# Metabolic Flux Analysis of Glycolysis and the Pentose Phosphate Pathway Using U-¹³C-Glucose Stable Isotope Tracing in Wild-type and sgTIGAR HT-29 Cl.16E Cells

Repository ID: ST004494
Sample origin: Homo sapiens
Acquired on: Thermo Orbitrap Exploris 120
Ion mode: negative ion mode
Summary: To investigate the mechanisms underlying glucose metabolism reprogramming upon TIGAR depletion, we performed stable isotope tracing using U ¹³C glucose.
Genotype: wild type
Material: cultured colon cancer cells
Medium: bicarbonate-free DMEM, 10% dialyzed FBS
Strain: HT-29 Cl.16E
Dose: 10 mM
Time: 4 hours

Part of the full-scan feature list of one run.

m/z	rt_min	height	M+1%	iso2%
168.9894	0.04	5.3e5	-	-
160.8420	0.06	1.9e5	-	-
232.9754	0.07	3.3e5	-	-
162.8391	0.07	1.8e5	-	-
134.0472	0.07	1.9e5	-	-
187.8610	0.07	1.8e5	-	-
85.0043	0.10	3.0e5	-	-
119.9470	0.10	5.0e5	-	-
134.0472	0.10	1.8e5	-	-
168.9894	0.12	5.4e5	-	-
112.0517	0.15	3.6e5	-	-
143.9915	0.17	3.7e5	-	-
134.0472	0.17	2.0e5	-	-
168.9894	0.17	5.1e5	-	-
119.9470	0.18	4.7e5	-	-
168.9894	0.19	5.2e5	-	-
85.0043	0.20	2.6e5	-	-
143.9915	0.22	3.8e5	-	-
112.0517	0.25	3.6e5	-	-
85.0043	0.25	2.8e5	-	-
119.9471	0.30	4.9e5	-	-
116.9725	0.30	1.8e5	-	-
85.0043	0.30	2.4e5	-	-
121.9441	0.30	1.7e5	-	-
143.9915	0.32	3.6e5	-	-
969.6091	0.33	2.0e5	66	-
915.5991	0.33	1.4e6	61	22
666.0597	0.33	4.3e5	42	-
773.5879	0.33	3.6e5	63	-
209.9490	0.33	3.4e5	-	-
555.3844	0.33	3.1e5	-	-
711.4478	0.33	2.8e5	-	-
723.3073	0.33	2.8e5	-	-
725.3041	0.33	2.0e5	-	-
978.5945	0.33	2.0e5	64	-
459.3270	0.33	1.8e5	-	-
585.3288	0.34	1.5e6	34	-
425.3061	0.34	1.2e6	27	-
661.4391	0.34	1.1e6	44	-
988.9170	0.34	6.0e5	-	-
